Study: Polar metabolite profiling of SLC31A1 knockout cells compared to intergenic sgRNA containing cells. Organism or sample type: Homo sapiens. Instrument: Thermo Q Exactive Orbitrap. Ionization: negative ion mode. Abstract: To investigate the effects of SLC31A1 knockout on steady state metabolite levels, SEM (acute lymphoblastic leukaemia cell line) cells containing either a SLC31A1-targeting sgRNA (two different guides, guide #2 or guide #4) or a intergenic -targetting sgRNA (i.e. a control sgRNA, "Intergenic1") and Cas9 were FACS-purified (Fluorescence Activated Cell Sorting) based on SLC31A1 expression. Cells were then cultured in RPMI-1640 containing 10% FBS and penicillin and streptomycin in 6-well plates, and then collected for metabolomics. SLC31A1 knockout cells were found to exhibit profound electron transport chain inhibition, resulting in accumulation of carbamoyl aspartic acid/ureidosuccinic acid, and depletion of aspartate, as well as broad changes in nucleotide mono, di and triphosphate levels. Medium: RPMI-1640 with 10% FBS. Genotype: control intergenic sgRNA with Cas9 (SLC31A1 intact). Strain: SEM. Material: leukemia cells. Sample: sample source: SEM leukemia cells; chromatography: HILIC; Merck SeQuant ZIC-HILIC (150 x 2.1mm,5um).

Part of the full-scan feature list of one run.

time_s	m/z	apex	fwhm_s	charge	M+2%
227	94.990	2.9e5	10	-	-
227	892.844	2.1e5	9	-	-
228	295.964	7.6e5	23	-	-
228	149.001	6.8e5	6	-	-
228	153.988	6.2e5	11	-	-
228	179.057	5.3e5	17	-	-
228	184.970	4.6e5	14	-	-
228	275.013	4.5e5	6	-	-
228	149.043	4.0e5	17	-	-
229	106.736	1.1e6	28	-	-
229	427.165	8.9e5	11	-	-
229	108.975	8.5e5	30	-	-
229	858.884	5.4e5	17	-	-
229	194.007	4.2e5	13	-	-
229	173.018	3.3e5	21	-	-
231	141.955	1.3e6	32	-	-
231	290.957	9.1e5	24	-	-
231	384.943	8.1e5	30	-	-
231	258.977	5.1e5	11	-	-
231	370.930	3.5e5	13	-	-
232	139.963	9.7e5	26	-	-
232	109.983	5.8e5	29	-	-
233	844.898	8.6e5	15	-	-
233	308.959	7.0e5	23	-	-
233	190.970	4.5e5	7	-	-
233	81.976	3.3e5	22	-	-
234	106.995	7.8e5	7	-	-
234	426.984	7.6e5	21	-	-
234	431.932	7.3e5	16	-	-
234	338.969	5.1e5	17	-	-
234	108.995	4.9e5	11	-	-
234	125.012	3.6e5	14	-	-
235	212.965	9.2e5	17	-	-
235	213.982	9.1e5	38	-	-
235	426.695	7.3e5	6	-	-
235	94.996	6.0e5	5	-	-
235	133.017	5.9e5	17	-	-
235	293.952	5.7e5	17	-	-
235	151.993	5.3e5	94	-	-
235	116.964	4.9e5	18	-	-
235	335.946	4.6e5	18	-	-
235	136.990	4.1e5	36	-	-
235	125.997	4.0e5	24	-	-
236	80.980	8.8e5	17	-	-
236	231.955	6.3e5	22	-	-
236	263.954	5.2e5	13	-	-
236	89.025	4.3e5	7	-	-
237	152.985	1.4e6	7	-	-
237	117.019	8.4e5	11	-	-
237	183.953	4.2e5	14	-	-
239	494.889	1.0e6	18	-	-
239	172.954	6.4e5	21	-	-
239	230.962	5.6e5	17	-	-
239	167.988	5.1e5	21	-	-
239	80.965	5.0e5	78	-	-
239	111.990	4.9e5	9	-	-
240	97.983	7.9e5	10	-	-
240	212.017	7.1e5	11	-	-
240	91.438	5.8e5	17	-	-
241	92.014	1.2e6	33	-	-
241	153.988	1.1e6	10	-	-
241	291.949	1.0e6	15	-	-
241	138.989	9.2e5	13	-	-
242	199.948	9.7e5	9	-	-
242	83.991	5.4e5	8	-	-
243	113.960	1.1e6	40	-	-
243	95.014	1.1e6	32	-	-
243	187.960	7.3e5	29	-	-
243	84.975	6.1e5	26	-	-
244	416.947	1.1e6	8	-	-
246	185.960	1.3e6	36	-	-
248	152.985	1.4e6	7	-	-
248	261.989	9.6e5	8	-	-
250	182.010	1.1e6	16	-	-
251	229.954	1.1e6	29	-	-
251	236.968	1.0e6	10	-	-
256	200.983	1.1e6	9	-	-
257	273.984	1.4e6	8	-	-
258	154.981	1.4e6	43	-	-
258	198.014	1.3e6	17	-	-
258	88.108	1.1e6	6	-	-
265	167.988	1.2e6	22	-	-
265	219.175	1.0e6	9	-	-
270	173.026	1.4e6	11	-	-
270	172.019	1.4e6	7	-	-
278	157.011	1.3e6	9	-	-
285	98.991	1.3e6	8	-	-
287	146.007	1.4e6	9	-	-
290	217.974	1.4e6	6	-	-
290	88.218	1.2e6	29	-	-
303	88.218	1.4e6	5	-	-
318	197.738	1.4e6	13	-	-
319	244.007	1.3e6	13	-	-
324	167.035	9.7e5	6	-	-
326	258.990	8.0e5	9	-	-
327	147.030	9.0e5	6	-	-
327	395.762	7.5e5	9	-	-
328	277.944	6.2e5	22	-	-
329	345.001	1.3e6	17	-	-
329	395.165	1.3e6	7	-	-
329	230.995	6.1e5	9	-	-
331	364.999	9.5e5	18	-	-
331	211.025	5.1e5	12	-	-
333	309.993	5.4e5	7	-	-
334	322.989	7.6e5	23	-	-
334	150.002	6.5e5	14	-	-
335	428.933	6.6e5	28	-	-
338	80.965	8.8e5	23	-	-
338	641.946	6.3e5	15	-	-
338	198.986	4.8e5	18	-	-
338	222.982	4.0e5	10	-	-
339	427.940	7.7e5	13	-	-
339	208.974	3.5e5	8	-	-
340	76.970	7.9e5	38	-	-
340	226.009	6.5e5	18	-	-
340	95.980	4.8e5	28	-	-
340	245.030	4.8e5	9	-	-
341	255.233	7.5e5	61	-	-
342	426.955	7.8e5	135	-	-
342	149.997	5.0e5	13	-	-
343	152.985	1.1e6	13	-	-
343	155.976	4.7e5	9	-	-
343	138.943	2.2e5	8	-	-
344	395.015	1.1e6	33	-	-
344	395.989	9.1e5	35	-	-
344	169.988	4.5e5	10	-	-
344	352.981	4.1e5	13	-	-
346	87.997	1.1e6	13	-	-
346	394.885	5.5e5	6	-	-
346	84.332	4.9e5	20	-	-
346	136.994	4.8e5	9	-	-
347	244.007	4.9e5	15	-	-
347	246.985	4.0e5	10	-	-
348	147.020	3.9e5	18	-	-
348	201.021	3.2e5	5	-	-
349	310.977	3.9e5	36	-	-
350	394.923	1.2e6	15	-	-
350	380.985	1.1e6	59	-	-
350	366.971	6.0e5	42	-	-
350	151.040	4.7e5	20	-	-
351	106.996	1.4e6	13	-	-
351	200.013	3.5e5	8	-	-
353	395.181	1.4e6	17	-	-
353	152.985	7.5e5	5	-	-
353	169.995	4.4e5	16	-	-
353	230.995	2.8e5	13	-	-
354	87.996	9.6e5	5	-	-
354	206.990	5.0e5	8	-	-
354	641.946	3.8e5	13	-	-
355	154.962	1.2e6	7	-	-
355	154.003	7.2e5	23	-	-
355	90.028	4.8e5	29	-	-
355	241.036	3.3e5	13	-	-
355	78.905	2.6e5	9	-	-
355	290.991	2.5e5	37	-	-
357	395.022	5.3e5	18	-	-
358	138.989	4.2e5	13	-	-
358	395.037	3.8e5	18	-	-
359	150.002	4.2e5	28	-	-
359	226.008	3.3e5	7	-	-
359	98.994	2.3e5	25	-	-
361	108.003	4.9e5	22	-	-
361	472.943	4.3e5	31	-	-
361	88.107	3.8e5	22	-	-
362	106.996	1.3e6	22	-	-
362	152.985	8.2e5	23	-	-
363	394.751	1.3e6	15	-	-
363	87.996	1.0e6	8	-	-
363	626.954	5.9e5	53	-	-
363	394.885	4.5e5	14	-	-
363	309.993	3.2e5	12	-	-
364	813.927	9.2e5	74	-	-
366	627.949	4.7e5	13	-	-
366	248.973	3.5e5	13	-	-
366	139.005	3.0e5	23	-	-
366	94.996	2.9e5	17	-	-
366	214.009	1.9e5	8	-	-
366	214.986	1.8e5	12	-	-
368	394.923	9.1e5	10	-	-
368	87.996	7.8e5	7	-	-
369	145.014	3.1e5	17	-	-
369	228.008	2.2e5	9	-	-
370	165.019	2.0e5	23	-	-
371	790.867	3.9e5	9	-	-
371	641.946	3.0e5	15	-	-
371	169.098	2.0e5	7	-	-
371	91.022	1.4e5	6	-	-
372	182.995	2.9e5	25	-	-
372	84.332	2.4e5	14	-	-
373	87.996	7.1e5	8	-	-
373	198.041	3.3e5	12	-	-
373	394.908	3.1e5	13	-	-
374	277.996	4.2e5	5	-	-
374	410.960	3.8e5	31	-	-
374	396.934	3.3e5	28	-	-
374	139.023	2.8e5	12	-	-
374	815.924	2.2e5	30	-	-
376	774.948	3.4e5	38	-	-
376	108.003	3.2e5	6	-	-
377	381.974	2.6e5	17	-	-
378	203.083	4.5e5	16	-	-
378	395.762	2.6e5	13	-	-
378	88.218	1.1e5	15	-	-
379	108.003	2.8e5	8	-	-
379	200.997	2.3e5	10	-	-
381	154.058	7.8e5	14	-	-
381	157.123	4.2e5	145	-	-
381	147.020	2.7e5	15	-	-
381	180.988	2.0e5	8	-	-
381	576.917	1.9e5	32	-	-
381	198.061	1.8e5	13	-	-
381	95.980	1.5e5	29	-	-
383	814.922	5.3e5	64	-	-
383	197.991	4.9e5	37	-	-
383	148.044	2.9e5	18	-	-
383	214.119	2.3e5	16	-	-
384	828.897	2.9e5	28	-	-
384	96.977	1.5e5	14	-	-
384	161.989	9.1e4	8	-	-
385	198.060	1.5e5	17	-	-
386	123.994	1.5e5	9	-	-
387	790.867	3.2e5	12	-	-
387	241.036	1.2e5	12	-	-
387	776.963	1.2e5	10	-	-
388	790.914	3.8e5	10	-	-
388	185.112	1.3e5	9	-	-
388	165.041	1.0e5	15	-	-
389	343.967	2.5e5	14	-	-
389	239.140	1.2e5	27	-	-
391	834.905	4.2e5	32	-	-
391	395.941	3.7e5	8	-	-
392	154.962	4.1e5	14	-	-
392	94.996	1.0e5	24	-	-
393	106.996	6.7e5	5	-	-
393	115.040	2.3e5	66	-	-
393	396.175	1.1e5	10	-	-
393	211.018	1.1e5	17	-	-
394	75.009	5.0e5	10	-	-
394	395.015	3.0e5	19	-	-
394	99.008	1.2e5	7	-	-
394	495.892	1.2e5	9	-	-
395	129.019	4.6e5	9	-	-
395	171.139	2.6e5	75	-	-
395	153.992	2.5e5	7	-	-
395	157.062	2.4e5	9	-	-
395	88.108	1.4e5	14	-	-
395	288.975	1.1e5	12	-	-
395	233.155	9.4e4	17	-	-
395	230.981	8.5e4	9	-	-
396	108.003	2.9e5	10	-	-
396	372.958	2.7e5	16	-	-
396	139.051	2.6e5	12	-	-
396	417.950	1.8e5	19	-	-
396	850.880	1.1e5	14	-	-
398	106.996	6.4e5	7	-	-
398	394.749	4.7e5	15	-	-
398	129.056	1.5e5	25	-	-
398	99.008	9.3e4	5	-	-
399	432.921	1.6e5	27	-	-
399	476.956	1.0e5	13	-	-
400	394.986	1.0e6	27	-	-
400	197.995	3.7e5	27	-	-
400	380.965	1.3e5	22	-	-
400	309.993	1.0e5	14	-	-
401	111.009	1.2e6	14	-	-
401	416.947	9.9e5	36	-	-
401	197.996	3.5e5	13	-	-
401	283.264	1.9e5	23	-	-
401	461.903	1.5e5	12	-	-
401	310.977	1.2e5	8	-	-
401	289.056	9.8e4	10	-	-
401	396.181	9.1e4	9	-	-
402	288.917	4.1e5	69	-	-
402	270.101	2.9e5	22	-	-
402	171.103	1.5e5	27	-	-
402	219.968	9.3e4	13	-	-
403	148.994	1.2e6	8	-	-
403	258.921	1.8e5	21	-	-
403	197.999	1.4e5	10	-	-
403	157.087	8.6e4	14	-	-
405	106.996	6.1e5	7	-	-
405	159.015	1.8e5	31	-	-
405	117.004	8.5e4	7	-	-
406	99.008	1.4e5	8	-	-
406	590.965	9.3e4	14	-	-
407	537.009	2.2e5	35	-	-
408	148.994	1.0e6	39	-	-
408	568.982	6.6e5	22	1	-
409	120.999	1.3e6	3	-	-
409	201.026	2.7e5	10	-	-
409	200.998	1.5e5	19	-	-
409	217.083	1.5e5	8	-	-
409	427.958	1.3e5	52	-	-
409	333.018	9.7e4	8	-	-
410	87.009	1.0e6	3	-	-
410	395.175	4.0e5	9	-	-
410	199.170	1.9e5	68	-	-
411	782.950	1.2e6	9	1	23
411	365.178	5.3e5	8	-	-
411	117.019	4.7e5	10	-	-
411	306.967	2.5e5	12	-	-
411	152.985	2.2e5	15	-	-
411	468.965	2.1e5	8	-	-
411	173.016	1.9e5	14	-	-
413	377.073	1.1e6	17	1	-
413	101.024	8.8e5	10	-	-
413	539.006	5.6e5	9	1	-
413	133.014	4.2e5	7	-	-
413	108.003	3.9e5	12	-	-
413	154.996	3.4e5	10	-	-
413	134.049	3.3e5	8	-	-
413	313.057	2.0e5	9	-	-
413	142.014	1.8e5	14	-	-
413	576.080	1.7e5	8	-	-
413	137.036	1.5e5	31	-	-
413	338.958	1.5e5	24	-	-
413	94.885	9.9e4	6	-	-
413	295.885	9.6e4	27	-	-
414	752.976	1.3e6	8	1	23
414	386.972	5.3e5	12	-	-
414	91.249	5.3e5	8	-	-
414	774.965	4.8e5	7	1	22
414	319.048	4.3e5	6	-	-
414	301.057	3.8e5	8	-	-
414	198.041	3.7e5	16	-	-
414	303.053	3.6e5	6	-	-
414	197.977	3.5e5	8	-	-
414	273.061	3.0e5	9	-	-
414	394.763	2.9e5	12	-	-
414	213.040	2.8e5	27	-	-
414	768.951	2.6e5	8	-	-
414	161.046	2.4e5	8	-	-
414	378.988	2.4e5	8	-	-
414	303.072	2.3e5	9	-	-
414	215.056	2.3e5	9	-	-
414	144.030	2.2e5	7	-	-
414	804.931	2.1e5	9	-	-
414	271.046	1.9e5	8	-	-
414	353.018	1.8e5	5	-	-
414	74.025	1.7e5	8	-	-
414	153.947	1.6e5	9	-	-
414	237.062	1.4e5	14	-	-
414	408.981	1.4e5	48	-	-
414	155.035	1.4e5	12	-	-
414	546.941	1.4e5	10	-	-
414	344.976	1.4e5	16	-	-
414	183.030	1.2e5	21	-	-
414	728.994	1.2e5	5	-	-
414	291.072	9.8e4	8	-	-
414	159.030	9.5e4	13	-	-
415	150.002	1.2e6	8	-	-
415	329.052	1.1e6	9	1	-
415	201.041	1.1e6	8	-	-
415	317.052	9.9e5	9	-	-
415	197.031	9.2e5	7	-	-
415	167.005	8.8e5	9	-	-
415	292.011	8.5e5	8	-	-
415	114.020	7.9e5	8	-	-
415	259.046	7.4e5	10	-	-
415	122.007	6.8e5	9	-	-
415	595.975	6.7e5	9	-	-
415	153.992	5.8e5	14	-	-
415	191.020	5.4e5	9	-	-
415	368.982	4.9e5	7	-	-
415	247.046	4.7e5	8	-	-
415	169.051	4.5e5	37	-	-
415	291.036	4.4e5	7	-	-
415	331.067	4.2e5	9	-	-
415	143.108	4.0e5	130	-	-
415	123.015	4.0e5	9	-	-
415	275.058	3.5e5	6	-	-
415	83.014	3.2e5	9	-	-
415	305.051	3.1e5	9	-	-
415	247.063	2.9e5	6	-	-
415	291.053	2.8e5	5	-	-
415	141.019	2.7e5	6	-	-
415	73.029	2.5e5	12	-	-
415	235.046	2.5e5	12	-	-
415	291.008	2.4e5	9	-	-
415	175.025	2.4e5	12	-	-
415	389.012	2.2e5	6	-	-
415	153.945	2.1e5	10	-	-
415	299.041	2.1e5	12	-	-
415	343.067	2.1e5	12	-	-
415	315.072	2.1e5	7	-	-
415	442.968	2.1e5	6	-	-
415	153.988	2.0e5	12	-	-
415	197.911	2.0e5	17	-	-
415	152.035	1.8e5	13	-	-
415	214.036	1.7e5	12	-	-
415	265.056	1.7e5	17	-	-
415	127.040	1.6e5	9	-	-
415	233.067	1.6e5	10	-	-
415	251.004	1.5e5	9	-	-
415	347.062	1.2e5	15	-	-
415	140.982	1.1e5	7	-	-
415	249.061	1.1e5	9	-	-
416	197.978	4.4e5	20	-	-
416	121.029	4.2e5	94	-	-
416	153.990	3.5e5	15	-	-
